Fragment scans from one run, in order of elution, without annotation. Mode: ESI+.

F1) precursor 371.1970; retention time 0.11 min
Mass | Abund
59.0630 | 66
83.0483 | 4
88.1155 | 4
111.0472 | 3
129.0534 | 11
147.0674 | 5
164.9516 | 4
244.9344 | 4
259.1825 | 4
311.1832 | 4
312.2011 | 6
326.9360 | 13
353.2511 | 3
354.2028 | 5
355.0759 | 6
371.2000 | 100

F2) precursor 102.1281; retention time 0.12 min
Mass | Abund
60.0457 | 87
60.0819 | 24
102.1254 | 100

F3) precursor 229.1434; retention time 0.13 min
Mass | Abund
59.0637 | 43
67.0562 | 15
105.0761 | 14
112.0847 | 32
127.0886 | 20
127.9523 | 25
127.9620 | 10
145.1013 | 16
151.0844 | 11
169.0882 | 70
176.1560 | 12
185.1061 | 18
187.1069 | 16
187.1412 | 86
187.9968 | 12
211.1431 | 59
212.0890 | 13
229.1397 | 100

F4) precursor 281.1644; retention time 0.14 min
Mass | Abund
149.0230 | 59
150.0268 | 83
151.0285 | 100
206.0914 | 10
207.0931 | 22
281.1674 | 35

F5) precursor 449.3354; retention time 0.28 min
Mass | Abund
59.0638 | 36
88.1142 | 6
171.0575 | 4
171.1481 | 4
238.9476 | 5
301.1323 | 5
325.0530 | 6
327.0221 | 4
360.9754 | 4
363.9716 | 4
386.9825 | 4
389.0133 | 3
389.0593 | 6
389.2026 | 5
404.9745 | 5
414.3635 | 3
432.2101 | 6
449.3383 | 100

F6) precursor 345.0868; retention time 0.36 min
Mass | Abund
57.0441 | 7
75.9924 | 13
77.9894 | 7
93.0172 | 25
95.0140 | 13
110.0419 | 7
112.8921 | 8
181.9932 | 31
183.9904 | 100
185.9877 | 33
236.9914 | 22
238.9901 | 17
256.0920 | 8
289.9934 | 8
291.9875 | 20
301.0882 | 10
328.0724 | 47
328.1952 | 41

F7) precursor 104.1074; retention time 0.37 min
Mass | Abund
58.0669 | 62
59.0739 | 6
60.0823 | 78
104.1048 | 100

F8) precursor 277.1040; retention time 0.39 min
Mass | Abund
112.8957 | 88
136.9409 | 5
277.1042 | 100

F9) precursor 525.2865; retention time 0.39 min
Mass | Abund
112.8975 | 85
114.8922 | 95
136.9396 | 46
262.7582 | 32
262.9217 | 23
268.8311 | 45
270.8238 | 44
278.8961 | 78
284.8037 | 28
292.8758 | 88
294.8662 | 40
344.7529 | 26
345.0015 | 100
345.9459 | 35
426.7558 | 50
426.7793 | 76
442.8922 | 23
464.9149 | 36

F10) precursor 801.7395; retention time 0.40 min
Mass | Abund
136.9393 | 59
218.9424 | 39
234.9170 | 57
236.9159 | 32
284.8068 | 30
292.8777 | 39
308.8486 | 100
310.8502 | 52
316.9187 | 62
332.8938 | 88
466.7729 | 32
506.7980 | 57
507.8036 | 55
604.7704 | 75
605.7856 | 64
621.8409 | 30
703.7371 | 50
771.7386 | 61

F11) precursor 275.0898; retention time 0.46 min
Mass | Abund
94.9284 | 13
116.8921 | 1
136.9373 | 3
176.9261 | 1
192.9989 | 10
202.0897 | 2
214.9550 | 2
240.1642 | 3
257.1639 | 8
258.0542 | 2
275.0923 | 100

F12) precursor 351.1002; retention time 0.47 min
Mass | Abund
59.0614 | 2
112.8963 | 6
136.9326 | 2
154.9283 | 1
186.9930 | 2
251.0249 | 2
252.8533 | 2
252.9195 | 2
253.0196 | 2
253.1210 | 6
268.0610 | 2
268.8314 | 7
268.9929 | 4
269.1415 | 2
291.0740 | 2
292.2014 | 3
334.2104 | 5
351.1021 | 100

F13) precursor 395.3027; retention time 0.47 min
Mass | Abund
104.1075 | 100
138.9411 | 4
222.9845 | 8
294.9227 | 9
296.9317 | 20
297.1284 | 9
378.2656 | 6
395.3036 | 23

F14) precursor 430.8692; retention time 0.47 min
Mass | Abund
136.9403 | 63
234.9176 | 93
285.1140 | 4
313.1294 | 5
327.1600 | 6
328.1478 | 12
332.8941 | 100
342.1697 | 8
401.1893 | 6
430.8746 | 30

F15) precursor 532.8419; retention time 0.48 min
Mass | Abund
112.8912 | 27
136.9431 | 34
138.9344 | 42
176.8811 | 41
178.8707 | 34
270.8208 | 100
292.8702 | 32
294.8793 | 35
294.9289 | 43
316.9138 | 45
334.8923 | 77
336.8883 | 42
368.8593 | 60
368.8810 | 32
376.9382 | 73
391.0707 | 33
434.8322 | 35
488.8422 | 28

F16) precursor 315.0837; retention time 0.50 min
Mass | Abund
86.0981 | 2
118.8895 | 1
136.9345 | 2
136.9530 | 1
140.1478 | 1
149.0970 | 1
150.9715 | 1
178.8631 | 1
217.0771 | 1
217.1103 | 1
231.0254 | 1
254.9039 | 1
257.1705 | 1
279.2289 | 1
280.2073 | 2
297.2345 | 1
298.1891 | 2
315.0838 | 100

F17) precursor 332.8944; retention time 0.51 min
Mass | Abund
136.9408 | 97
234.9177 | 100
332.8947 | 42

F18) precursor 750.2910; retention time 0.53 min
Mass | Abund
364.1195 | 100
425.1345 | 29
750.2912 | 22

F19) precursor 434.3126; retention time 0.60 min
Mass | Abund
59.0637 | 12
119.0865 | 4
120.0890 | 2
135.0798 | 2
136.0856 | 1
376.2580 | 2
417.2173 | 18
434.3124 | 100

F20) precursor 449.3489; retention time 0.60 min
Mass | Abund
74.0987 | 12
133.0675 | 1
297.1330 | 1
298.1343 | 1
351.1035 | 1
351.1266 | 1
351.1822 | 1
376.2586 | 11
389.1718 | 1
432.2076 | 2
449.3492 | 100

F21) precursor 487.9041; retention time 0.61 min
Mass | Abund
58.0691 | 3
140.1441 | 9
263.7307 | 4
300.2773 | 53
321.2770 | 5
347.2935 | 6
348.2877 | 6
376.2567 | 20
413.3295 | 2
414.2129 | 19
460.4136 | 33
486.3476 | 2
487.9029 | 100

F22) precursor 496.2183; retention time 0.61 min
Mass | Abund
398.2420 | 14
414.2145 | 100
496.2165 | 10

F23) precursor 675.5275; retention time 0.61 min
Mass | Abund
300.1935 | 3
300.2782 | 38
347.2877 | 3
376.2616 | 22
437.1906 | 3
460.4091 | 18
486.4267 | 9
487.9020 | 55
488.4063 | 4
599.5184 | 4
599.5508 | 22
675.5248 | 100

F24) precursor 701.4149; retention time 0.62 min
Mass | Abund
326.1623 | 10
376.2589 | 100
701.4094 | 92

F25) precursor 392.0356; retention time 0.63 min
Mass | Abund
149.0238 | 24
150.0241 | 13
279.1579 | 5
375.2526 | 14
375.2761 | 10
376.2597 | 100

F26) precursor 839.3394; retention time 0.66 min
Mass | Abund
425.1324 | 27
453.1678 | 100
463.3637 | 64
464.3671 | 71
839.3418 | 21

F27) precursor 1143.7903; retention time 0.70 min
Mass | Abund
376.2591 | 62
393.2865 | 100
751.5074 | 24
768.5359 | 84
1143.7861 | 24

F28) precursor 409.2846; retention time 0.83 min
Mass | Abund
207.1114 | 5
308.1969 | 28
374.2419 | 22
392.2549 | 100

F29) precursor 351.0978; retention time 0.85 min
Mass | Abund
260.1902 | 4
277.1974 | 10
300.2761 | 10
333.2586 | 13
334.2589 | 91
351.0993 | 100

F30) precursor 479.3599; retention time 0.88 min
Mass | Abund
59.0656 | 1
88.1131 | 10
102.1261 | 1
103.1298 | 1
104.1092 | 1
307.2860 | 1
338.1572 | 1
374.2602 | 2
381.1139 | 9
392.2531 | 6
397.2354 | 1
399.3100 | 4
399.3311 | 1
419.0991 | 1
419.1824 | 1
419.2279 | 1
477.8483 | 2
479.3599 | 100

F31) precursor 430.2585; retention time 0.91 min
Mass | Abund
59.0663 | 7
71.0893 | 9
88.1129 | 100
115.0752 | 17
115.0848 | 7
133.0704 | 5
269.2583 | 7
300.2855 | 11
333.3034 | 30
350.3419 | 10
370.1915 | 15
372.3481 | 8
395.2504 | 6
413.2106 | 45
413.2379 | 15
413.2597 | 4

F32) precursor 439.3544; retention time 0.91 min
Mass | Abund
58.0679 | 6
140.1425 | 7
263.7337 | 7
300.2784 | 100
321.2783 | 9
348.2907 | 5
439.3610 | 11

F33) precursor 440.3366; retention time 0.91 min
Mass | Abund
57.0737 | 2
71.0884 | 3
85.0273 | 2
99.0066 | 2
99.0133 | 2
113.1314 | 4
117.0117 | 2
141.1439 | 1
180.9815 | 23
198.9915 | 16
300.2831 | 6
300.7793 | 17
301.2820 | 9
311.1140 | 11
348.3001 | 2
382.3278 | 1
423.2451 | 18
440.3403 | 100

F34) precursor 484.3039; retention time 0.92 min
Mass | Abund
88.1112 | 34
186.2142 | 68
230.2411 | 6
300.2740 | 100
466.2536 | 27

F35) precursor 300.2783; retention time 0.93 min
Mass | Abund
58.0678 | 18
123.1189 | 1
140.1433 | 19
171.1273 | 1
209.1500 | 7
235.1660 | 7
259.1695 | 1
261.1805 | 2
263.7321 | 5
265.2167 | 2
275.1968 | 3
282.2452 | 1
282.3173 | 1
283.1627 | 1
283.2195 | 1
283.2446 | 1
283.2644 | 1
300.2771 | 100

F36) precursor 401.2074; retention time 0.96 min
Mass | Abund
59.0630 | 43
88.1131 | 12
89.1145 | 4
239.1281 | 2
240.1335 | 8
300.1475 | 3
319.1162 | 3
340.9566 | 3
341.0972 | 3
384.3298 | 4
401.2069 | 100

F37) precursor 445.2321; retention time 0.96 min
Mass | Abund
59.0639 | 10
88.1132 | 1
102.1337 | 2
103.1314 | 1
122.9962 | 1
167.1519 | 1
186.1194 | 1
202.9648 | 5
220.9685 | 2
220.9763 | 4
245.1591 | 1
315.0892 | 2
333.1077 | 4
387.1292 | 1
428.2138 | 2
428.2526 | 3
428.3432 | 2
445.2278 | 100

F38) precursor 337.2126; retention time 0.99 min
Mass | Abund
59.0629 | 52
187.0747 | 3
279.0966 | 5
319.2311 | 2
337.2086 | 100

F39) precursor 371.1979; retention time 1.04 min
Mass | Abund
58.8885 | 5
59.0632 | 100
122.0922 | 6
178.1585 | 14
234.1834 | 21
268.2610 | 89
275.2700 | 6
275.2834 | 7
297.2235 | 5
336.2517 | 6
353.2983 | 9
371.1967 | 86

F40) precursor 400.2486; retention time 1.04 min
Mass | Abund
88.1134 | 100
239.1356 | 6
264.2761 | 5
299.1646 | 7
317.1143 | 5
318.1127 | 5
382.2951 | 10
383.2689 | 7
400.2506 | 86

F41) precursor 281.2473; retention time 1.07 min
Mass | Abund
57.0746 | 4
121.0304 | 5
149.0240 | 57
150.0263 | 87
151.0284 | 100
206.0899 | 7
207.0927 | 19
263.2368 | 10
281.2460 | 22

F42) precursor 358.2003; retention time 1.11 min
Mass | Abund
184.1187 | 5
256.9662 | 11
284.2389 | 27
285.2404 | 100
341.0939 | 34
341.2957 | 7
358.2052 | 10

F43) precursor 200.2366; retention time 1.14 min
Mass | Abund
54.9887 | 3
57.0726 | 5
98.9762 | 78
140.0012 | 13
158.9953 | 6
159.0166 | 3
159.0323 | 7
200.2361 | 100

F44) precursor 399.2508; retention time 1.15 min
Mass | Abund
57.0721 | 1
85.0291 | 7
101.0963 | 2
143.0106 | 1
144.1039 | 1
199.0733 | 13
274.2770 | 3
299.1612 | 26
317.1147 | 10
338.9634 | 2
340.2569 | 3
381.2340 | 1
399.2471 | 100

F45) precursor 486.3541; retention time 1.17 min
Mass | Abund
88.1131 | 26
274.2776 | 2
325.1909 | 1
385.2339 | 2
387.2907 | 1
399.2309 | 1
399.2634 | 4
426.1309 | 3
426.2548 | 2
427.2232 | 14
433.3668 | 3
451.3720 | 3
469.1932 | 1
469.3741 | 3
486.3549 | 100

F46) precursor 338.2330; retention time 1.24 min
Mass | Abund
59.0632 | 100
60.0650 | 21
60.0825 | 21
88.1122 | 5
170.0959 | 4
278.9565 | 8
280.0967 | 14
297.2371 | 26
303.2381 | 17
320.2720 | 13
321.1788 | 5
321.2119 | 6
321.2520 | 6

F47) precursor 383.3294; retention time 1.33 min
Mass | Abund
59.0644 | 2
88.1135 | 3
149.0621 | 3
219.1414 | 2
225.1500 | 3
277.1612 | 3
301.1421 | 33
313.1800 | 2
347.2942 | 2
348.2161 | 1
365.3359 | 2
366.2186 | 1
383.3313 | 100

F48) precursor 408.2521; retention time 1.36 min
Mass | Abund
88.1136 | 100
116.0514 | 11
149.0261 | 67
167.0346 | 17
172.1160 | 43
195.1232 | 14
209.0307 | 34
223.0670 | 15
225.0610 | 44
279.1664 | 12
283.0549 | 16
321.1589 | 38
355.2679 | 12
391.1119 | 22
391.1226 | 19
391.2853 | 40
391.3376 | 27
391.3534 | 18

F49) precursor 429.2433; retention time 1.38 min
Mass | Abund
59.0652 | 68
88.1151 | 100
257.1459 | 23
284.2417 | 18
327.1556 | 46
347.1989 | 20
352.1833 | 14
369.3287 | 28
370.1293 | 28
383.2822 | 21
383.3219 | 35
383.3463 | 73
393.2749 | 21
394.2328 | 22
400.1708 | 48
411.3055 | 29
414.1844 | 15

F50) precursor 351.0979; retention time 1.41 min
Mass | Abund
84.0820 | 3
131.0899 | 2
135.0798 | 3
147.0849 | 4
149.0548 | 3
149.0677 | 14
163.1060 | 6
163.1159 | 2
175.1499 | 5
179.1086 | 7
189.0485 | 4
201.1271 | 12
229.1268 | 4
245.1984 | 4
255.1355 | 7
291.1634 | 8
333.2389 | 3
351.0988 | 100

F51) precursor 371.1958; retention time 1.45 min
Mass | Abund
59.0633 | 100
88.1100 | 11
101.0614 | 15
107.0838 | 6
129.0517 | 13
256.1654 | 9
256.2173 | 9
257.2118 | 9
268.2608 | 12
270.1760 | 12
285.2465 | 22
286.2464 | 47
314.2790 | 7
353.2950 | 11
354.2042 | 7
354.2998 | 21
354.3809 | 20
371.1939 | 93

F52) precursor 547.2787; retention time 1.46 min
Mass | Abund
59.0634 | 8
133.0855 | 3
149.0942 | 2
165.0920 | 3
184.0722 | 24
185.0758 | 9
209.1150 | 2
247.2034 | 3
291.2342 | 3
292.2360 | 7
336.2554 | 2
403.2469 | 4
404.2319 | 7
529.3555 | 9
529.3888 | 4
530.3750 | 44
532.3881 | 2
547.2782 | 100

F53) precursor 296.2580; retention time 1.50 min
Mass | Abund
149.0235 | 100
205.0851 | 18
279.1586 | 20

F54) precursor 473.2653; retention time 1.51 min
Mass | Abund
59.0627 | 100
71.0624 | 9
195.0609 | 5
361.1959 | 26
414.2826 | 66

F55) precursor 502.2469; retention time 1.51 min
Mass | Abund
121.0658 | 4
133.0868 | 9
165.0912 | 6
177.1104 | 6
209.1146 | 7
247.2058 | 9
291.2311 | 15
335.2575 | 5
359.2080 | 30
361.2770 | 8
443.2593 | 5
446.1705 | 4
485.3462 | 100

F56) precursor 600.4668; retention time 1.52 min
Mass | Abund
89.0605 | 2
133.0836 | 4
177.1090 | 4
213.2203 | 1
321.2734 | 8
322.2794 | 9
371.2208 | 2
415.2509 | 14
437.2195 | 2
459.2482 | 8
516.6813 | 1
518.3225 | 15
540.2888 | 3
540.3185 | 2
583.4169 | 2
583.4469 | 8
598.5776 | 1
600.4601 | 100

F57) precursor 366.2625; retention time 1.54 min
Mass | Abund
88.1138 | 100
195.1235 | 4
279.0963 | 4
349.2947 | 22
366.2654 | 33

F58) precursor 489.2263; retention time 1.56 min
Mass | Abund
59.0622 | 17
105.0748 | 51
119.0482 | 3
119.0567 | 9
129.0513 | 10
295.1982 | 5
357.3008 | 11
369.1674 | 5
431.1751 | 6
489.2324 | 100

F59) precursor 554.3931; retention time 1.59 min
Mass | Abund
184.0728 | 10
478.3239 | 7
496.3387 | 100
554.3904 | 15

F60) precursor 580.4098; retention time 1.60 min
Mass | Abund
184.0726 | 43
301.1391 | 38
302.1428 | 36
504.3429 | 4
522.3547 | 100
580.4119 | 29

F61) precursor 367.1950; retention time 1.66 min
Mass | Abund
88.0791 | 1
88.1131 | 15
89.1155 | 7
105.0017 | 2
143.0154 | 1
149.0554 | 2
179.0379 | 1
191.0410 | 2
219.0694 | 2
231.0750 | 1
255.1434 | 1
279.1013 | 1
322.3041 | 2
349.3199 | 1
350.2899 | 1
367.1955 | 100

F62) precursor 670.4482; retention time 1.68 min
Mass | Abund
478.3362 | 14
496.3397 | 94
653.3651 | 9
670.4491 | 100

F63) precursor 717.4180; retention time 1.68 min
Mass | Abund
389.1842 | 10
439.2606 | 1
700.3577 | 4
717.4184 | 100

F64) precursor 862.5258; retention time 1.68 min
Mass | Abund
104.1080 | 3
359.3646 | 2
475.2218 | 1
518.3162 | 1
518.3369 | 2
522.3530 | 3
534.2914 | 29
534.3267 | 4
862.5266 | 100

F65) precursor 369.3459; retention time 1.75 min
Mass | Abund
59.0636 | 52
105.0727 | 4
109.1068 | 13
121.0996 | 6
123.0825 | 4
123.1139 | 4
149.0565 | 9
282.2728 | 6
282.2835 | 9
284.2401 | 11
305.2396 | 13
309.2867 | 3
312.2594 | 37
313.2372 | 6
323.1720 | 23
325.2420 | 26
333.2400 | 3
369.3423 | 100

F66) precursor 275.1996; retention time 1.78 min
Mass | Abund
69.0711 | 5
93.0340 | 7
121.0300 | 35
135.0803 | 4
149.0592 | 80
163.1132 | 7
191.1098 | 3
205.1316 | 4
256.9600 | 4
257.1976 | 3
257.2661 | 9
275.2007 | 100

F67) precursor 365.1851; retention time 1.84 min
Mass | Abund
59.0658 | 2
149.0290 | 3
163.1111 | 3
173.1003 | 1
187.1191 | 2
189.1203 | 2
201.1248 | 2
215.1435 | 2
222.0864 | 2
264.1345 | 3
305.2120 | 6
305.2414 | 3
320.2823 | 7
347.2409 | 2
347.2981 | 5
347.3448 | 1
348.2635 | 3
365.1853 | 100

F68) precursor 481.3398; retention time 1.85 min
Mass | Abund
309.2989 | 6
339.2891 | 15
340.2922 | 100
420.2598 | 5
463.2996 | 39

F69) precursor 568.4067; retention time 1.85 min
Mass | Abund
184.0732 | 16
492.3427 | 6
510.3565 | 100
568.4032 | 17

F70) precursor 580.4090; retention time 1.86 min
Mass | Abund
184.0733 | 11
301.1425 | 16
302.1442 | 21
302.3035 | 6
504.3474 | 8
522.3542 | 100
580.4126 | 23

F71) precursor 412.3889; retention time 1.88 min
Mass | Abund
59.0617 | 27
83.0877 | 3
88.1200 | 1
354.3517 | 13
367.2415 | 2
377.2969 | 12
377.3339 | 7
394.3321 | 5
394.3503 | 7
412.3879 | 100

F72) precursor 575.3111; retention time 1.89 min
Mass | Abund
59.0637 | 5
149.0245 | 10
150.0246 | 2
205.0856 | 9
206.0786 | 1
206.0962 | 3
279.1589 | 17
280.1629 | 11
296.1796 | 3
297.2299 | 2
297.2457 | 1
435.2657 | 1
515.2631 | 4
517.3750 | 2
575.3191 | 100

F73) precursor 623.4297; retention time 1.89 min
Mass | Abund
185.0765 | 4
342.1767 | 4
343.1914 | 100
344.2631 | 15
344.2821 | 4
345.1452 | 6
345.2586 | 20
367.2771 | 5
492.3538 | 18
507.2427 | 24
510.3533 | 13
510.3688 | 5
549.3387 | 9
563.2454 | 6
563.2728 | 11
563.2933 | 13
565.3625 | 14

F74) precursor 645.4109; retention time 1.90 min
Mass | Abund
275.9944 | 1
283.2887 | 1
305.2304 | 2
365.1388 | 2
365.1863 | 6
366.1806 | 2
367.1847 | 2
417.2901 | 1
459.2780 | 2
460.2631 | 1
473.2653 | 1
493.2923 | 1
532.3423 | 4
584.2665 | 1
585.2822 | 12
609.2446 | 1
609.3247 | 3
645.4111 | 100

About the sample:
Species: Mus musculus
Study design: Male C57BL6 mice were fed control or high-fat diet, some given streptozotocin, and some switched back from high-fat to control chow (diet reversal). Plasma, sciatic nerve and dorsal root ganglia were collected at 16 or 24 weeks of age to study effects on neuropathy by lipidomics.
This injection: material: dorsal root ganglia; strain: C57BL/6; time: 24 weeks of age; treatment: high-fat diet plus streptozotocin
Title: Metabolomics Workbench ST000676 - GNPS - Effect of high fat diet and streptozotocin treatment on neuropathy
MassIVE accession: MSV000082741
